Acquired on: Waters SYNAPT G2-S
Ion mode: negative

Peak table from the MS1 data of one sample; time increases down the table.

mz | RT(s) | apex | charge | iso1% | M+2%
386.087 | 311 | 8.1e2 | - | - | -
201.113 | 311 | 7.1e2 | - | - | -
334.128 | 311 | 6.8e2 | - | - | -
225.113 | 311 | 5.6e2 | - | - | -
221.842 | 311 | 4.4e2 | - | - | -
265.144 | 312 | 2.5e3 | - | - | -
289.165 | 312 | 8.5e2 | - | - | -
381.155 | 312 | 8.1e2 | - | - | -
219.846 | 312 | 8.0e2 | - | - | -
553.190 | 312 | 7.0e2 | - | - | -
279.081 | 312 | 6.8e2 | - | - | -
206.083 | 312 | 5.7e2 | - | - | -
333.154 | 312 | 5.4e2 | - | - | -
199.007 | 313 | 1.7e3 | - | - | -
787.261 | 313 | 9.4e2 | 1 | 48 | -
305.063 | 313 | 8.6e2 | - | - | -
229.019 | 313 | 7.2e2 | - | - | -
152.918 | 313 | 4.7e2 | - | - | -
344.117 | 313 | 4.2e2 | - | - | -
379.142 | 314 | 4.5e3 | - | - | -
451.156 | 314 | 1.8e3 | 1 | 29 | -
323.078 | 314 | 8.0e2 | - | - | -
477.139 | 314 | 7.8e2 | - | - | -
271.116 | 314 | 5.3e2 | - | - | -
499.090 | 314 | 4.4e2 | - | - | -
442.116 | 314 | 4.4e2 | - | - | -
483.174 | 315 | 5.9e3 | 1 | 27 | 5
199.098 | 315 | 3.0e3 | 1 | 13 | -
448.216 | 315 | 3.0e3 | 1 | 17 | -
503.117 | 315 | 2.7e3 | 1 | 19 | -
361.185 | 315 | 2.2e3 | 1 | 21 | -
217.017 | 315 | 1.9e3 | - | - | -
1022.946 | 315 | 1.6e3 | 2 | 107 | -
193.035 | 315 | 1.4e3 | - | - | -
240.124 | 315 | 1.2e3 | 1 | 21 | -
452.954 | 315 | 8.4e2 | 1 | 29 | -
481.137 | 315 | 6.8e2 | - | - | -
767.342 | 315 | 6.0e2 | - | - | -
1071.927 | 315 | 4.9e2 | 2 | 103 | -
157.124 | 315 | 4.7e2 | - | - | -
243.160 | 315 | 4.4e2 | - | - | -
157.087 | 316 | 1.0e3 | - | - | -
221.079 | 316 | 8.2e2 | - | - | -
550.161 | 316 | 7.8e2 | - | - | -
295.154 | 316 | 7.7e2 | - | - | -
266.146 | 316 | 6.6e2 | - | - | -
551.162 | 316 | 6.0e2 | - | - | -
581.142 | 316 | 5.2e2 | - | - | -
572.142 | 316 | 4.9e2 | - | - | -
357.154 | 316 | 4.7e2 | - | - | -
241.883 | 316 | 4.3e2 | - | - | -
200.129 | 317 | 1.7e3 | - | - | -
443.189 | 317 | 1.4e3 | 1 | 25 | -
475.085 | 317 | 1.3e3 | 1 | 31 | -
320.153 | 317 | 1.2e3 | - | - | -
347.207 | 317 | 9.0e2 | - | - | -
440.166 | 317 | 7.3e2 | - | - | -
486.178 | 317 | 6.4e2 | - | - | -
191.110 | 317 | 4.4e2 | - | - | -
391.196 | 318 | 3.4e3 | 1 | 21 | 4
1023.946 | 318 | 8.3e2 | 2 | 74 | -
395.172 | 318 | 7.2e2 | - | - | -
351.006 | 318 | 4.2e2 | - | - | -
284.150 | 319 | 6.0e3 | 1 | 16 | -
355.138 | 319 | 3.7e3 | 1 | 16 | -
334.132 | 319 | 1.8e3 | - | - | -
429.174 | 319 | 8.2e2 | - | - | -
162.023 | 319 | 6.1e2 | - | - | -
371.171 | 319 | 6.1e2 | - | - | -
435.221 | 320 | 1.8e3 | - | - | -
360.110 | 320 | 7.1e2 | - | - | -
411.167 | 320 | 6.5e2 | - | - | -
558.206 | 320 | 5.9e2 | 1 | 35 | -
286.165 | 320 | 5.1e2 | - | - | -
381.151 | 320 | 4.2e2 | - | - | -
473.142 | 321 | 7.5e3 | 1 | 32 | 6
373.185 | 321 | 2.2e3 | 1 | 29 | -
245.139 | 321 | 2.0e3 | - | - | -
256.155 | 321 | 1.6e3 | 1 | 19 | -
282.134 | 321 | 1.5e3 | - | - | -
571.107 | 321 | 1.1e3 | - | - | -
1069.455 | 321 | 6.2e2 | 2 | 81 | -
186.930 | 321 | 6.0e2 | - | - | -
1058.465 | 323 | 5.6e3 | 2 | 110 | -
339.107 | 323 | 2.0e3 | 1 | 13 | -
270.134 | 323 | 1.5e3 | - | - | -
824.481 | 323 | 6.2e2 | - | - | -
593.017 | 323 | 5.6e2 | - | - | -
558.311 | 323 | 5.4e2 | - | - | -
333.155 | 323 | 4.4e2 | - | - | -
370.147 | 323 | 4.4e2 | - | - | -
473.070 | 324 | 6.5e3 | 1 | 21 | -
266.139 | 324 | 5.0e3 | 1 | 19 | -
297.040 | 324 | 3.1e3 | 1 | 22 | -
1107.448 | 324 | 1.3e3 | 2 | 155 | -
487.061 | 324 | 1.1e3 | - | - | -
571.040 | 324 | 8.6e2 | - | - | -
495.052 | 324 | 8.5e2 | - | - | -
569.054 | 325 | 6.2e3 | 1 | 25 | -
899.217 | 325 | 3.1e3 | 1 | 46 | -
921.200 | 325 | 1.8e3 | 1 | 34 | -
585.025 | 325 | 1.5e3 | - | - | -
306.062 | 325 | 1.4e3 | - | - | -
783.117 | 325 | 1.2e3 | 1 | 35 | -
459.220 | 325 | 1.0e3 | - | - | -
533.059 | 325 | 9.5e2 | - | - | -
549.030 | 325 | 9.1e2 | - | - | -
591.037 | 325 | 8.9e2 | - | - | -
259.097 | 325 | 8.3e2 | - | - | -
254.101 | 325 | 8.1e2 | - | - | -
517.094 | 325 | 7.5e2 | - | - | -
339.044 | 325 | 4.8e2 | - | - | -
599.981 | 325 | 4.6e2 | - | - | -
316.071 | 325 | 4.6e2 | - | - | -
607.002 | 325 | 4.5e2 | - | - | -
433.111 | 326 | 4.4e3 | 1 | 18 | -
157.123 | 326 | 1.1e3 | - | - | -
263.128 | 326 | 1.1e3 | - | - | -
347.186 | 326 | 1.0e3 | - | - | -
323.078 | 326 | 7.5e2 | - | - | -
142.124 | 326 | 5.8e2 | - | - | -
432.223 | 326 | 5.6e2 | - | - | -
283.264 | 326 | 5.0e2 | - | - | -
281.139 | 327 | 3.2e3 | 1 | 21 | -
463.252 | 327 | 7.0e2 | - | - | -
447.126 | 327 | 6.7e2 | - | - | -
299.056 | 327 | 6.6e2 | - | - | -
343.139 | 327 | 6.2e2 | - | - | -
689.000 | 327 | 5.6e2 | - | - | -
199.134 | 327 | 5.1e2 | - | - | -
196.098 | 327 | 4.6e2 | - | - | -
439.158 | 328 | 7.3e3 | 1 | 19 | -
354.988 | 328 | 1.3e3 | 1 | 18 | -
323.197 | 328 | 1.1e3 | - | - | -
461.139 | 328 | 1.0e3 | - | - | -
1127.495 | 328 | 8.4e2 | - | - | -
191.144 | 329 | 1.4e3 | - | - | -
224.048 | 329 | 9.6e2 | - | - | -
351.012 | 329 | 4.4e2 | - | - | -
201.113 | 330 | 6.1e3 | 1 | 11 | -
221.079 | 330 | 5.8e3 | - | - | -
473.143 | 330 | 5.2e3 | 1 | 29 | -
335.012 | 330 | 2.0e3 | - | - | -
283.050 | 330 | 1.3e3 | - | - | -
225.054 | 330 | 8.5e2 | - | - | -
195.046 | 330 | 8.5e2 | - | - | -
116.928 | 330 | 8.2e2 | - | - | -
341.027 | 330 | 7.4e2 | - | - | -
285.170 | 330 | 7.0e2 | - | - | -
211.098 | 330 | 5.8e2 | - | - | -
475.122 | 330 | 4.6e2 | - | - | -
421.152 | 330 | 4.5e2 | - | - | -
199.097 | 331 | 6.9e3 | 1 | 9 | -
175.025 | 331 | 2.5e3 | - | - | -
491.025 | 331 | 2.5e3 | - | - | -
113.024 | 331 | 1.8e3 | - | - | -
527.080 | 331 | 1.7e3 | - | - | -
280.118 | 331 | 1.7e3 | - | - | -
335.002 | 331 | 1.4e3 | - | - | -
369.117 | 331 | 1.1e3 | - | - | -
439.065 | 331 | 1.0e3 | - | - | -
319.048 | 331 | 1.0e3 | - | - | -
237.053 | 331 | 8.0e2 | - | - | -
349.975 | 331 | 5.8e2 | - | - | -
356.995 | 331 | 5.6e2 | - | - | -
395.169 | 332 | 4.2e3 | 1 | 26 | -
377.179 | 332 | 1.6e3 | - | - | -
351.049 | 332 | 1.1e3 | - | - | -
408.009 | 332 | 9.3e2 | - | - | -
423.167 | 332 | 9.0e2 | - | - | -
310.105 | 332 | 6.8e2 | - | - | -
468.949 | 332 | 4.3e2 | - | - | -
149.024 | 333 | 2.5e3 | - | - | -
453.195 | 333 | 5.5e2 | - | - | -
130.966 | 333 | 5.4e2 | - | - | -
248.900 | 333 | 5.0e2 | - | - | -
330.132 | 333 | 4.6e2 | - | - | -
537.122 | 333 | 4.5e2 | - | - | -
557.129 | 335 | 1.7e3 | - | - | -
1000.950 | 335 | 1.5e3 | 2 | 108 | -
370.982 | 335 | 8.3e2 | - | - | -
273.170 | 335 | 7.9e2 | - | - | -
325.128 | 335 | 6.1e2 | - | - | -
797.155 | 335 | 5.6e2 | - | - | -
415.195 | 335 | 5.5e2 | - | - | -
290.105 | 335 | 4.8e2 | - | - | -
409.009 | 335 | 4.2e2 | - | - | -
243.124 | 336 | 2.6e3 | - | - | -
259.097 | 336 | 1.2e3 | - | - | -
283.060 | 336 | 9.1e2 | - | - | -
343.211 | 336 | 8.1e2 | - | - | -
577.245 | 336 | 5.9e2 | - | - | -
530.072 | 336 | 5.3e2 | - | - | -
286.164 | 336 | 5.1e2 | - | - | -
242.139 | 337 | 6.4e3 | 1 | 14 | -
459.090 | 337 | 4.1e3 | 1 | 25 | -
1043.459 | 337 | 2.4e3 | 2 | 120 | -
116.035 | 337 | 2.0e3 | - | - | -
270.134 | 337 | 1.6e3 | - | - | -
411.167 | 337 | 1.2e3 | - | - | -
